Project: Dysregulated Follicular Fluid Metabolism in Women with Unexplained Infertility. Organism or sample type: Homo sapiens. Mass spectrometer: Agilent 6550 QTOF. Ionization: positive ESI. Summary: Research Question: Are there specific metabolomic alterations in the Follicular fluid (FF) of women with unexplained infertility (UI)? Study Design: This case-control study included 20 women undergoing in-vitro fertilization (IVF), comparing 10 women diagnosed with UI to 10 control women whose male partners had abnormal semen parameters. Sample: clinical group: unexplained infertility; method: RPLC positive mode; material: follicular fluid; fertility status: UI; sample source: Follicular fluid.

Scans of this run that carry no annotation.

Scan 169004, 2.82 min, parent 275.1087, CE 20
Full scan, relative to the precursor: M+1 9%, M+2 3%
157.044 / 25
173.112 / 13
186.091 / 24
200.923 / 21
217.104 / 105
218.107 / 130
259.119 / 26
275.108 / 1000

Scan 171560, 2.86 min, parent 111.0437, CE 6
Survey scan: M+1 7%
111.044 / 1000
111.079 / 69

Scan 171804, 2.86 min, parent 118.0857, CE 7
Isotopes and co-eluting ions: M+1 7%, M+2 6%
116.997 / 13
118.063 / 23
118.086 / 1000

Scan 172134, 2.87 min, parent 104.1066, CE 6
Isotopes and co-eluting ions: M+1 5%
103.038 / 58
104.107 / 1000

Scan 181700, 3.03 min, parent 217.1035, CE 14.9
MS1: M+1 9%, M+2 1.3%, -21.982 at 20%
100.049 / 21
114.092 / 22
116.068 / 46
122.947 / 19
143.001 / 18
143.126 / 20
171.038 / 16
217.103 / 1000

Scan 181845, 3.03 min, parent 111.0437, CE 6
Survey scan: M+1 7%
110.060 / 19
111.044 / 1000
111.079 / 43
111.116 / 9

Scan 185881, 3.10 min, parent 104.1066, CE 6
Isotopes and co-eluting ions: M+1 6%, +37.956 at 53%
103.053 / 48
104.106 / 1000
104.149 / 21
104.516 / 11

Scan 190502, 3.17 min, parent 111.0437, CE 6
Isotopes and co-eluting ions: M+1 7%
110.059 / 11
111.044 / 1000
111.080 / 36

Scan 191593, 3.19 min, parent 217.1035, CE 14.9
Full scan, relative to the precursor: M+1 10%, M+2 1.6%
116.994 / 321
117.020 / 16
123.079 / 108
131.000 / 25
141.046 / 31
144.919 / 39
145.061 / 61
147.111 / 54
158.926 / 67
158.970 / 67
217.104 / 1000

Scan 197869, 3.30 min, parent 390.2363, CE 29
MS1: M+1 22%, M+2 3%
115.054 / 70
144.079 / 40
144.102 / 304
145.104 / 89
146.059 / 143
188.070 / 1000
189.074 / 83
236.826 / 64

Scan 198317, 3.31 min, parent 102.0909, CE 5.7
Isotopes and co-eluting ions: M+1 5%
101.059 / 18
101.093 / 13
102.055 / 122
102.091 / 1000
102.127 / 94

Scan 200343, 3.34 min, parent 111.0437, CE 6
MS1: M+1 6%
110.055 / 9
111.018 / 28
111.044 / 1000
111.078 / 59

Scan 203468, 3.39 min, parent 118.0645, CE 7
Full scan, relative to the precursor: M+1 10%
101.096 / 24
102.055 / 28
118.064 / 1000

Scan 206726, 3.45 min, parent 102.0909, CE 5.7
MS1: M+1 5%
102.056 / 15
102.091 / 1000
102.128 / 56

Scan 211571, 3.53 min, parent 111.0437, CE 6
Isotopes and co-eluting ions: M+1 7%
110.074 / 6
110.919 / 7
111.044 / 1000
111.080 / 22

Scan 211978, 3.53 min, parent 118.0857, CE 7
117.056 / 80
117.069 / 42
118.064 / 1000
118.085 / 835
118.120 / 18

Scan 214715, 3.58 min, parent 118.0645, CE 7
117.058 / 93
118.064 / 779
118.085 / 1000
118.119 / 5

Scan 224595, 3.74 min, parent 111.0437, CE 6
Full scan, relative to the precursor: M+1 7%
111.044 / 1000
111.080 / 13

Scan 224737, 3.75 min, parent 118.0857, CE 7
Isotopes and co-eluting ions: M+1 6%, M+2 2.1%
101.018 / 13
118.086 / 1000

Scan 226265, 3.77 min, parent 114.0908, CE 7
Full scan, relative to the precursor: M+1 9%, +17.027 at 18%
113.047 / 83
113.058 / 108
113.079 / 28
113.108 / 224
113.146 / 14
113.973 / 16
114.066 / 613
114.090 / 1000

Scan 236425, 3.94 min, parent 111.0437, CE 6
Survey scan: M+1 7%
110.067 / 13
111.044 / 1000
111.082 / 38

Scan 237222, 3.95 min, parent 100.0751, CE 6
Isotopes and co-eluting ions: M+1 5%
100.039 / 13
100.075 / 1000

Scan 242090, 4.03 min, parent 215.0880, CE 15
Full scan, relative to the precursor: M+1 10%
116.060 / 124
121.028 / 202
126.088 / 199
128.031 / 95
135.093 / 74
135.114 / 200
136.118 / 101
137.132 / 40
138.092 / 90
138.961 / 105
139.068 / 114
140.077 / 157
141.067 / 124
151.087 / 73
154.090 / 123
154.973 / 72
156.957 / 70
158.058 / 108
158.115 / 74
159.064 / 172
161.130 / 114
171.093 / 217
172.037 / 83
172.110 / 100
174.052 / 100
197.002 / 124
199.098 / 54
215.088 / 1000

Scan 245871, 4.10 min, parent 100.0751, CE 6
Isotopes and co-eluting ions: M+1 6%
100.075 / 1000
100.112 / 20

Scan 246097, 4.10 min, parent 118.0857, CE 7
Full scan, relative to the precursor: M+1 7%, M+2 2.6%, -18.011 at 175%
102.055 / 7
118.086 / 1000

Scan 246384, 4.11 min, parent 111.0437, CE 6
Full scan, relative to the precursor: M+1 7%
110.070 / 10
111.044 / 1000
111.079 / 159

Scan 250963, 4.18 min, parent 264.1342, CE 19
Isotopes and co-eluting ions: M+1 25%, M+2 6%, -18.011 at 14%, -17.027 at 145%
137.059 / 42
138.067 / 47
143.084 / 62
150.067 / 195
151.074 / 1000
152.078 / 91
163.073 / 49
175.074 / 54
176.077 / 43
189.089 / 69
190.093 / 53
191.102 / 42
203.106 / 94
204.107 / 57
217.085 / 63
217.122 / 48
245.115 / 66
246.124 / 84
264.134 / 155

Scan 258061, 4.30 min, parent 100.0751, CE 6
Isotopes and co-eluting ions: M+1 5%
100.075 / 1000

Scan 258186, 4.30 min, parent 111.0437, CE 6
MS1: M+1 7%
110.875 / 9
111.044 / 1000
111.080 / 136

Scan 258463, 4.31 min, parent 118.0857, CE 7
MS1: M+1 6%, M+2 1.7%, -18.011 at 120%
117.055 / 19
117.069 / 13
118.065 / 117
118.086 / 1000

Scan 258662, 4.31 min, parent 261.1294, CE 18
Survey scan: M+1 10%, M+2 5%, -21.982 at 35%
100.074 / 11
102.976 / 7
111.041 / 7
113.057 / 13
115.006 / 5
116.069 / 10
135.043 / 8
142.094 / 7
144.084 / 9
160.052 / 12
160.083 / 6
161.058 / 11
167.107 / 9
177.089 / 7
190.082 / 8
203.107 / 15
204.078 / 16
219.147 / 17
219.166 / 5
227.064 / 12
235.094 / 5
261.129 / 1000

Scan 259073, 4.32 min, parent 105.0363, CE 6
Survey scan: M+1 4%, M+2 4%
103.053 / 36
105.036 / 1000

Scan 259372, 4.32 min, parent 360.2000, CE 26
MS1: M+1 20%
102.091 / 1000
123.115 / 289
128.108 / 41

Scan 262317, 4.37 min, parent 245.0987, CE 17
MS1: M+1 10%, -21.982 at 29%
118.065 / 111
144.080 / 234
146.059 / 1000
159.089 / 118
170.061 / 79
188.070 / 999
245.098 / 220

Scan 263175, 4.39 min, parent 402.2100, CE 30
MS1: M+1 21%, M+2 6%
102.092 / 80
105.068 / 50
110.103 / 75
114.089 / 43
121.063 / 68
123.115 / 672
124.120 / 133
140.067 / 46
145.049 / 322
149.095 / 40
162.075 / 124
175.076 / 48
183.070 / 46
202.107 / 1000
203.110 / 98
212.158 / 43
228.120 / 73
252.123 / 51
290.076 / 41

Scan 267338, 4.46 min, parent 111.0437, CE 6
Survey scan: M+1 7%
108.088 / 8
111.044 / 1000

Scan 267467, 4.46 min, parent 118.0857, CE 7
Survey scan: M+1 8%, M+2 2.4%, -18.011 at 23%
117.072 / 40
118.064 / 104
118.086 / 1000

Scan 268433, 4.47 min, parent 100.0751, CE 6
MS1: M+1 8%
100.075 / 1000
100.112 / 54

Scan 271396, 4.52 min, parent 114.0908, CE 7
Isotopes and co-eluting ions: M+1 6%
113.060 / 8
114.066 / 12
114.091 / 1000
114.124 / 15
114.149 / 7

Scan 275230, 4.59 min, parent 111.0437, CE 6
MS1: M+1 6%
110.077 / 11
111.044 / 1000
111.082 / 41

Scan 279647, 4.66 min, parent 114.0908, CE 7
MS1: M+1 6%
114.091 / 1000
114.132 / 22

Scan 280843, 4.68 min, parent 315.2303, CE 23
158.117 / 1000

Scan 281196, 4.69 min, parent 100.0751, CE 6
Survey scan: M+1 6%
100.075 / 1000
100.113 / 92

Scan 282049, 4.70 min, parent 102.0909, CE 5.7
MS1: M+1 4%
101.062 / 25
101.079 / 68
101.975 / 14
102.052 / 248
102.091 / 353
102.126 / 1000

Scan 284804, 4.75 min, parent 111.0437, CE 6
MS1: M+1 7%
110.103 / 14
111.044 / 1000
111.081 / 134

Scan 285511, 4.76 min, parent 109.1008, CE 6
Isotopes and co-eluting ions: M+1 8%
108.078 / 49
109.064 / 158
109.075 / 90
109.101 / 1000

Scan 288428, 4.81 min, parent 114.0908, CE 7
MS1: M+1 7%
114.064 / 23
114.091 / 1000

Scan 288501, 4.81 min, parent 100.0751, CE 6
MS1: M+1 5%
100.075 / 1000
100.112 / 11

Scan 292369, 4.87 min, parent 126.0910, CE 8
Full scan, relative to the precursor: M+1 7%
125.107 / 84
126.091 / 1000

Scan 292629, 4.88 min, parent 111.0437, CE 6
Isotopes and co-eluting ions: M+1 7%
110.038 / 6
110.051 / 20
110.077 / 15
111.044 / 1000
111.079 / 89

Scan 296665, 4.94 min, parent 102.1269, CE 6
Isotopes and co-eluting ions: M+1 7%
101.104 / 11
102.046 / 10
102.091 / 29
102.127 / 1000
